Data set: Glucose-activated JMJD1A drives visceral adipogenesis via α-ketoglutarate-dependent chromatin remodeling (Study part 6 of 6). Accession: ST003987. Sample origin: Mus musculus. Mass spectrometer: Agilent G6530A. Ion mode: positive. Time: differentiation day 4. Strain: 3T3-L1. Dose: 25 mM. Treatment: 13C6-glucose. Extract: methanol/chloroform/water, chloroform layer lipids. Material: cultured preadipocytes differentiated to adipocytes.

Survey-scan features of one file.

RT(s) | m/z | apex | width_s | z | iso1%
566 | 710.554 | 9.7e3 | 7 | 1 | 52
567 | 127.148 | 4.7e3 | 13 | 1 | 13
568 | 780.557 | 4.9e4 | 6 | 1 | 36
568 | 790.558 | 2.4e4 | 12 | 1 | 35
568 | 716.560 | 2.9e3 | 9 | 1 | 59
569 | 425.362 | 1.6e5 | 8 | 1 | 17
569 | 738.510 | 2.0e4 | 5 | 1 | 32
569 | 281.212 | 1.4e4 | 8 | 1 | 16
569 | 155.070 | 4.4e3 | 9 | - | -
569 | 715.515 | 1.6e3 | 3 | - | -
570 | 768.554 | 4.2e3 | 6 | 1 | 43
570 | 470.418 | 1.5e3 | 9 | 1 | 37
571 | 171.149 | 1.6e3 | 36 | - | -
571 | 174.161 | 1.4e3 | 556 | - | -
572 | 782.561 | 6.5e3 | 7 | - | -
572 | 766.591 | 1.7e3 | 6 | 1 | 50
573 | 729.592 | 6.4e3 | 7 | - | -
574 | 806.567 | 3.9e3 | 15 | - | -
576 | 702.506 | 4.2e3 | 7 | 1 | 37
576 | 730.580 | 2.2e3 | 5 | - | -
576 | 747.602 | 4.0e3 | 6 | 1 | 55
577 | 732.560 | 4.0e6 | 9 | 1 | 47
577 | 736.572 | 2.9e5 | 7 | 1 | 46
577 | 740.586 | 8.9e4 | 7 | 1 | 56
577 | 733.944 | 3.1e3 | 6 | - | -
577 | 732.921 | 2.5e3 | 7 | - | -
578 | 1464.107 | 2.5e5 | 7 | 1 | 91
580 | 705.587 | 4.6e3 | 9 | 1 | 48
581 | 700.574 | 2.0e3 | 5 | - | -
583 | 704.559 | 1.8e3 | 8 | - | -
583 | 385.346 | 1.4e3 | 6 | 1 | 38
583 | 1490.115 | 2.5e4 | 5 | 1 | 87
583 | 717.587 | 3.3e3 | 7 | - | -
583 | 718.579 | 1.4e3 | 7 | 1 | 34
584 | 717.593 | 2.9e3 | 5 | - | -
585 | 792.606 | 1.6e3 | 16 | - | -
586 | 758.576 | 2.0e6 | 10 | 1 | 48
586 | 690.508 | 5.4e4 | 10 | 1 | 27
586 | 1516.133 | 2.7e4 | 6 | 1 | 94
586 | 764.587 | 2.3e4 | 8 | 1 | 50
586 | 770.589 | 2.4e3 | 9 | 1 | 59
586 | 694.520 | 1.6e3 | 10 | 1 | 54
588 | 720.558 | 5.3e4 | 8 | 1 | 31
588 | 726.571 | 3.2e3 | 8 | 1 | 59
588 | 1448.061 | 2.9e3 | 7 | 1 | 93
588 | 1478.110 | 1.9e3 | 7 | 1 | 83
589 | 806.570 | 2.2e4 | 7 | 1 | 36
589 | 724.564 | 5.4e3 | 8 | 1 | 52
589 | 369.351 | 2.8e3 | 9 | 1 | 27
591 | 730.562 | 1.4e3 | 12 | 1 | 47
593 | 279.159 | 1.7e3 | 40 | - | -
593 | 1540.126 | 1.5e3 | 7 | 1 | 98
593 | 782.574 | 2.5e5 | 6 | 1 | 37
593 | 789.590 | 1.4e3 | 7 | - | -
594 | 788.590 | 1.7e3 | 8 | - | -
595 | 167.034 | 1.9e3 | 17 | - | -
596 | 692.550 | 4.0e3 | 5 | - | -
596 | 171.150 | 1.8e3 | 11 | - | -
596 | 723.541 | 1.3e3 | 6 | - | -
597 | 832.582 | 7.3e3 | 7 | 1 | 42
598 | 1504.127 | 1.3e3 | 9 | 1 | 88
598 | 518.491 | 1.2e3 | 7 | 1 | 40
599 | 536.502 | 1.2e3 | 7 | 1 | 35
599 | 716.528 | 1.5e5 | 7 | 1 | 30
601 | 746.576 | 7.2e5 | 8 | 1 | 40
601 | 754.599 | 1.6e4 | 7 | 1 | 52
601 | 1492.125 | 2.3e3 | 7 | 1 | 101
601 | 1462.086 | 1.9e3 | 7 | 1 | 86
601 | 750.584 | 6.8e4 | 8 | 1 | 42
601 | 764.527 | 1.1e4 | 6 | 1 | 41
601 | 770.566 | 2.8e3 | 8 | 1 | 50
601 | 790.577 | 1.8e3 | 13 | - | -
603 | 808.588 | 5.8e4 | 7 | 1 | 34
605 | 786.587 | 4.9e3 | 25 | 1 | 55
606 | 171.147 | 1.6e3 | 16 | - | -
607 | 784.587 | 5.7e4 | 15 | 1 | 33
607 | 722.513 | 2.3e4 | 7 | 1 | 31
607 | 740.525 | 5.1e4 | 7 | 1 | 32
607 | 743.545 | 2.0e3 | 6 | 1 | 58
607 | 554.478 | 1.3e3 | 7 | 1 | 33
609 | 792.585 | 1.7e3 | 7 | 1 | 52
609 | 718.576 | 6.7e4 | 7 | 1 | 27
611 | 731.608 | 7.9e4 | 7 | 1 | 37
612 | 772.588 | 1.0e5 | 8 | 1 | 34
612 | 834.597 | 2.7e3 | 9 | 1 | 54
612 | 778.600 | 1.8e3 | 10 | 1 | 62
613 | 790.548 | 7.6e3 | 7 | 1 | 42
614 | 740.584 | 6.0e3 | 7 | 1 | 69
614 | 1468.126 | 1.3e3 | 6 | 1 | 98
615 | 734.575 | 5.0e5 | 7 | 1 | 36
616 | 704.528 | 1.4e4 | 8 | 1 | 33
617 | 742.574 | 1.4e4 | 9 | 1 | 40
617 | 748.534 | 9.9e3 | 7 | 1 | 41
619 | 808.582 | 1.3e4 | 7 | 1 | 43
619 | 767.548 | 1.1e4 | 5 | - | -
620 | 744.587 | 1.1e4 | 8 | 1 | 38
621 | 674.512 | 5.2e4 | 7 | 1 | 30
621 | 810.599 | 6.2e3 | 9 | - | -
621 | 797.595 | 1.3e3 | 7 | 1 | 71
622 | 792.578 | 2.3e3 | 5 | - | -
623 | 794.625 | 1.7e4 | 7 | 1 | 36
623 | 706.570 | 2.2e3 | 5 | - | -
623 | 171.150 | 1.6e3 | 22 | - | -
624 | 1434.081 | 1.2e3 | 6 | 1 | 77
628 | 766.602 | 4.1e4 | 9 | 1 | 53
628 | 771.622 | 4.0e3 | 11 | - | -
628 | 730.543 | 3.0e3 | 9 | 1 | 49
628 | 1527.169 | 2.4e3 | 10 | - | -
629 | 760.590 | 2.8e6 | 11 | 1 | 47
629 | 1520.169 | 9.9e4 | 7 | 1 | 94
629 | 758.595 | 1.4e3 | 10 | - | -
630 | 768.606 | 2.3e4 | 10 | 1 | 53
630 | 1528.174 | 2.0e3 | 9 | 1 | 72
631 | 757.621 | 2.6e3 | 13 | - | -
632 | 1508.109 | 1.9e3 | 7 | 1 | 103
633 | 700.530 | 1.4e4 | 9 | 1 | 30
634 | 748.540 | 4.6e4 | 7 | 1 | 31
635 | 792.591 | 9.2e3 | 10 | 1 | 44
635 | 820.642 | 3.6e3 | 9 | 1 | 39
635 | 702.534 | 1.2e3 | 11 | - | -
637 | 754.541 | 2.8e3 | 9 | 1 | 44
637 | 733.585 | 1.6e3 | 7 | - | -
638 | 1546.174 | 4.3e3 | 9 | 1 | 110
638 | 733.577 | 1.2e3 | 12 | - | -
641 | 794.606 | 9.5e3 | 9 | 1 | 44
641 | 769.592 | 1.5e3 | 11 | - | -
641 | 786.608 | 9.9e5 | 11 | 1 | 47
641 | 724.530 | 1.1e5 | 7 | 1 | 30
641 | 1572.188 | 3.8e3 | 6 | 1 | 89
641 | 1510.118 | 2.6e3 | 7 | 1 | 84
644 | 538.518 | 4.5e3 | 8 | 1 | 34
645 | 520.508 | 6.4e3 | 7 | 1 | 42
645 | 742.538 | 2.2e3 | 10 | 1 | 44
645 | 1504.125 | 1.3e3 | 8 | 1 | 84
645 | 776.551 | 1.2e3 | 5 | - | -
646 | 748.584 | 7.1e3 | 9 | - | -
646 | 721.554 | 2.7e3 | 5 | - | -
647 | 774.564 | 1.3e4 | 6 | - | -
648 | 718.551 | 1.3e5 | 10 | 1 | 28
648 | 722.554 | 1.7e3 | 9 | 1 | 60
649 | 834.598 | 7.2e3 | 8 | 1 | 43
649 | 776.587 | 1.7e3 | 3 | - | -
650 | 758.585 | 1.2e3 | 22 | 1 | 55
652 | 688.526 | 1.7e3 | 10 | - | -
654 | 750.548 | 1.1e5 | 9 | 1 | 32
654 | 466.534 | 2.2e3 | 10 | - | -
654 | 556.492 | 2.9e3 | 9 | 1 | 34
655 | 810.601 | 8.2e4 | 7 | 1 | 38
656 | 720.588 | 2.1e4 | 8 | 1 | 27
657 | 814.615 | 1.4e3 | 11 | - | -
658 | 171.151 | 1.5e3 | 5 | - | -
660 | 768.573 | 3.0e3 | 18 | - | -
662 | 780.619 | 4.3e3 | 11 | 1 | 54
663 | 774.603 | 1.5e5 | 9 | 1 | 34
663 | 778.609 | 9.2e3 | 9 | 1 | 43
665 | 744.581 | 6.8e4 | 10 | 1 | 30
665 | 836.615 | 6.9e3 | 9 | 1 | 43
666 | 792.554 | 1.1e4 | 8 | 1 | 43
666 | 521.455 | 2.9e3 | 8 | 1 | 39
666 | 794.575 | 2.5e3 | 5 | - | -
666 | 798.599 | 1.3e3 | 10 | 1 | 55
670 | 588.528 | 1.3e3 | 7 | - | -
671 | 311.257 | 2.0e3 | 9 | 1 | 24
671 | 591.537 | 1.2e3 | 7 | 1 | 56
672 | 582.510 | 1.8e4 | 7 | 1 | 30
672 | 585.518 | 6.3e3 | 7 | 1 | 49
672 | 746.608 | 1.2e5 | 11 | 1 | 31
673 | 768.556 | 8.2e4 | 8 | 1 | 32
674 | 770.577 | 7.2e3 | 5 | - | -
675 | 800.617 | 4.5e3 | 12 | 1 | 48
675 | 761.608 | 1.6e3 | 4 | - | -
678 | 760.630 | 1.0e4 | 7 | - | -
678 | 738.545 | 1.5e3 | 10 | 1 | 45
679 | 759.641 | 2.4e4 | 9 | - | -
679 | 761.614 | 2.0e3 | 9 | - | -
680 | 812.619 | 1.4e4 | 10 | 1 | 40
680 | 770.601 | 1.0e4 | 12 | 1 | 40
680 | 776.565 | 1.4e3 | 8 | 1 | 42
681 | 765.604 | 1.2e3 | 11 | 1 | 77
682 | 732.554 | 7.1e3 | 11 | 1 | 40
682 | 279.161 | 1.2e3 | 8 | - | -
682 | 537.536 | 4.4e4 | 7 | 1 | 26
683 | 550.481 | 1.9e3 | 8 | 1 | 52
684 | 762.600 | 3.3e4 | 9 | 1 | 37
684 | 547.470 | 6.6e3 | 8 | 1 | 36
684 | 794.578 | 7.4e3 | 10 | 1 | 45
685 | 171.150 | 2.0e3 | 37 | - | -
688 | 772.623 | 1.4e4 | 10 | 1 | 35
688 | 726.542 | 1.1e4 | 9 | 1 | 35
689 | 702.547 | 6.2e4 | 9 | 1 | 28
692 | 573.518 | 1.2e3 | 9 | - | -
694 | 570.507 | 2.1e3 | 7 | 1 | 41
694 | 822.650 | 2.0e3 | 11 | 1 | 46
697 | 753.563 | 3.1e3 | 17 | - | -
700 | 794.631 | 4.5e3 | 11 | 1 | 46
700 | 770.576 | 2.3e3 | 10 | - | -
701 | 788.622 | 9.8e5 | 13 | 1 | 45
702 | 1576.217 | 4.3e3 | 7 | 1 | 101
703 | 797.637 | 1.4e3 | 15 | 1 | 79
704 | 813.622 | 2.8e3 | 8 | - | -
